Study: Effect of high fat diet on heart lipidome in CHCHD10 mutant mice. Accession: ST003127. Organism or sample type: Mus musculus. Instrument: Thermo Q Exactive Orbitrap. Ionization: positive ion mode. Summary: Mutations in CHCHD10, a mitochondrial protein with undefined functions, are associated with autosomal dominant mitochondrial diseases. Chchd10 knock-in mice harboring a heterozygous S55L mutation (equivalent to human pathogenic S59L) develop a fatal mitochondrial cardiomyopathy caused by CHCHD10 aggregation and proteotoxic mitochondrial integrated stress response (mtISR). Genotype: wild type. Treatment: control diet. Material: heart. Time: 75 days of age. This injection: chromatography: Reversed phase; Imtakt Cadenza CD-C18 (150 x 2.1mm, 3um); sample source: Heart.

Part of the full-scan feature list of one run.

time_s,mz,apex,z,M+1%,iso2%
1529,965.8486,1.0e6,-,-,-
1529,660.9529,4.5e5,-,-,-
1530,934.8789,5.7e6,1,63,24
1530,1020.9300,8.2e5,-,-,-
1530,939.8327,6.2e5,1,43,-
1530,997.8536,4.7e5,1,71,-
1530,843.7770,4.4e5,1,58,-
1530,593.5860,3.5e5,1,53,-
1532,909.8674,1.3e6,1,48,20
1533,968.8988,1.9e6,1,58,-
1533,973.8534,3.1e5,1,54,-
1535,995.9187,1.1e6,-,-,-
1535,1000.9245,9.2e5,1,74,36
1535,1038.9395,7.9e5,1,73,-
1537,662.9482,9.3e5,-,-,-
1538,974.9096,2.0e6,1,67,26
1538,922.8790,7.1e5,1,67,-
1538,529.4405,3.3e5,1,37,-
1538,1178.0986,3.2e5,1,90,45
1539,948.8943,1.1e6,1,74,-
1541,970.9156,2.2e6,1,69,25
1541,645.6180,6.8e5,1,44,-
1541,860.8430,5.0e5,1,64,13
1543,975.8701,3.2e5,1,68,29
1544,918.8847,4.6e6,1,67,23
1544,944.9003,3.4e6,1,69,25
1544,1014.9409,1.4e6,1,73,31
1544,923.8399,9.4e5,1,63,19
1544,949.8555,5.9e5,1,66,23
1544,834.8272,4.5e5,1,60,15
1544,1040.9529,3.0e5,1,71,-
1545,619.6024,1.0e6,1,47,15
1546,892.8694,3.8e6,1,65,20
1546,988.9261,3.8e6,1,67,28
1546,897.8242,8.5e5,1,60,22
1546,993.8816,4.5e5,-,-,-
1548,1021.9353,5.4e5,-,-,-
1549,962.9105,2.2e6,1,65,30
1549,866.8545,1.2e6,1,57,21
1549,593.5869,6.8e5,1,45,-
1549,1022.9463,6.0e5,1,62,-
1549,871.8089,3.1e5,1,56,-
1550,937.8991,6.1e5,1,51,19
1551,834.6010,3.9e6,1,54,27
1551,810.6011,2.7e6,1,50,17
1551,760.5854,1.9e6,1,49,14
1551,786.6014,8.9e5,1,47,-
1551,996.9314,8.4e5,1,61,-
1551,782.5709,6.8e5,1,47,-
1551,808.5848,5.4e5,1,55,-
1551,734.5703,5.3e5,1,47,-
1551,758.5706,4.6e5,1,49,-
1551,784.5851,3.9e5,-,-,-
1551,789.6200,3.3e5,-,-,-
1555,1002.9416,5.9e5,1,76,29
1555,950.9117,5.7e5,1,63,25
1559,976.9264,4.9e5,1,68,-
1561,972.9328,1.4e6,1,75,27
1561,673.6499,4.1e5,1,45,16
1561,862.8594,3.4e5,1,56,17
1563,946.9170,2.7e6,1,71,22
1563,951.8720,5.3e5,1,68,23
1563,1042.9719,3.2e5,1,72,-
1564,647.6343,5.3e5,1,49,11
1566,920.9013,1.8e6,1,66,21
1566,1016.9572,7.8e5,1,72,29
1566,925.8563,4.4e5,1,63,21
1569,990.9418,6.6e5,1,71,28
1570,894.8864,4.8e5,1,63,20
1584,974.9490,5.2e5,1,68,26
1585,834.6015,1.2e6,1,53,-
1585,810.6016,8.7e5,1,52,-
1588,948.9331,5.2e5,1,65,19
1599,834.6014,1.1e6,1,53,-
1607,1125.0534,4.7e5,1,74,34
1629,1127.0694,3.4e5,1,78,34
1631,1153.0852,3.4e5,1,79,35
1632,834.6016,8.0e5,1,55,-
1632,810.6016,5.8e5,1,48,-
1642,553.3906,5.0e5,1,35,-
1642,365.1060,3.4e5,1,14,-
1645,393.2979,4.8e5,1,24,-
1645,817.6116,3.4e5,-,-,-
1646,430.9142,7.7e5,-,-,-
1646,498.9018,5.4e5,-,-,-
1646,362.9265,5.3e5,-,-,-
1646,702.8643,4.9e5,-,-,-
1646,566.8896,4.9e5,-,-,-
1646,634.8770,3.7e5,-,-,-
1646,497.4801,3.3e5,2,69,-
1646,770.8520,3.3e5,-,-,-
1646,838.8393,3.1e5,-,-,-
1648,608.8771,3.3e5,-,-,-
1649,776.7588,5.8e5,2,86,-
1649,777.0929,4.0e5,-,-,-
1651,1164.6345,8.8e5,-,-,-
1651,932.5099,4.9e5,-,-,-
1651,931.5071,3.8e5,-,-,-
1651,921.7300,3.1e5,1,53,-
1652,734.5684,5.6e6,1,39,13
1652,768.5532,3.4e6,1,48,16
1652,748.5266,2.7e6,1,44,14
1652,792.5881,2.2e6,1,38,-
1652,776.5573,1.8e6,1,47,24
1652,812.6543,1.7e6,1,35,23
1652,856.5812,1.5e6,1,45,-
1652,787.6649,1.4e6,1,52,14
1652,931.9083,1.3e6,1,11,-
1652,599.5033,1.2e6,1,34,-
1652,759.6355,1.2e6,1,56,-
1652,774.5406,1.1e6,1,64,-
1652,731.6054,1.0e6,1,48,-
1652,794.6028,1.0e6,-,-,-
1652,931.7081,1.0e6,1,28,-
1652,1164.3833,9.8e5,2,78,-
1652,766.5731,9.7e5,1,61,-
1652,902.8150,9.3e5,1,64,28
1652,813.6840,9.3e5,1,25,-
1652,932.3095,9.1e5,-,-,-
1652,876.8001,8.3e5,1,31,-
1652,818.6071,8.0e5,1,39,-
1652,815.6978,7.1e5,1,40,-
1652,900.8001,7.0e5,1,82,-
1652,795.6306,6.9e5,1,60,14
1652,753.6120,6.3e5,-,-,-
1652,814.6295,6.2e5,1,54,-
1652,776.5923,5.8e5,3,127,-
1652,768.5875,5.8e5,-,-,-
1652,872.5569,5.4e5,1,52,-
1652,801.6835,5.4e5,1,58,-
1652,880.5671,5.3e5,-,-,-
1652,744.5524,5.2e5,1,45,-
1652,866.5885,5.1e5,-,-,-
1652,935.5082,5.0e5,1,77,-
1652,752.5581,4.8e5,-,-,-
1652,850.5940,4.7e5,-,-,-
1652,1116.6043,4.7e5,-,-,-
1652,814.5314,4.6e5,-,-,-
1652,1121.0318,4.5e5,-,-,-
1652,746.6044,4.3e5,1,27,-
1652,874.7851,4.2e5,1,62,-
1652,926.8139,4.1e5,1,57,-
1652,1118.7479,4.0e5,1,20,-
1652,785.6498,4.0e5,-,-,-
1652,898.7833,3.9e5,1,76,-
1652,1170.6293,3.8e5,-,-,-
1652,829.7974,3.7e5,-,-,-
1652,779.2573,3.7e5,3,78,-
1652,798.5372,3.6e5,-,-,-
1652,744.5893,3.6e5,-,-,-
1652,880.7149,3.6e5,1,38,-
1652,1123.3166,3.5e5,-,-,-
1652,1119.0338,3.5e5,-,-,-
1652,603.5333,3.4e5,-,-,-
1652,757.6212,3.4e5,-,-,-
1652,830.8018,3.3e5,-,-,-
1652,604.6023,3.3e5,-,-,-
1652,1116.7477,3.3e5,-,-,-
1652,862.6296,3.2e5,-,-,-
1652,928.8308,3.1e5,1,34,-
1652,773.6526,3.0e5,1,75,-
1653,790.5732,2.3e6,1,64,-
1653,764.5215,2.2e6,1,42,-
1653,790.5365,1.9e6,1,53,-
1653,932.1090,1.4e6,-,-,-
1653,904.5897,1.1e6,1,58,12
1653,732.5531,9.8e5,1,46,-
1653,766.5352,8.8e5,1,50,-
1653,804.5516,7.2e5,-,-,-
1653,627.5341,6.2e5,1,63,-
1653,1165.1353,6.1e5,-,-,-
1653,934.9067,4.2e5,1,32,-
1653,935.1073,4.0e5,1,32,-
1653,887.5634,3.5e5,1,62,-
1653,840.5740,3.3e5,-,-,-
1653,840.6853,3.3e5,1,47,-
1653,820.5831,3.2e5,-,-,-
1653,537.5350,3.1e5,-,-,-
1654,832.5836,3.0e6,1,62,-
1654,703.5740,2.0e6,1,48,11
1654,836.5448,1.0e6,1,54,-
1654,830.5674,6.3e5,1,47,-
1654,706.5374,4.6e5,1,31,-
1654,935.3080,3.4e5,1,35,-
1656,828.5498,9.7e5,1,56,-
1656,870.5474,6.6e5,1,46,-
1656,852.5367,5.3e5,1,58,-
1656,838.5574,5.2e5,1,45,-
1656,844.5244,3.8e5,1,67,-
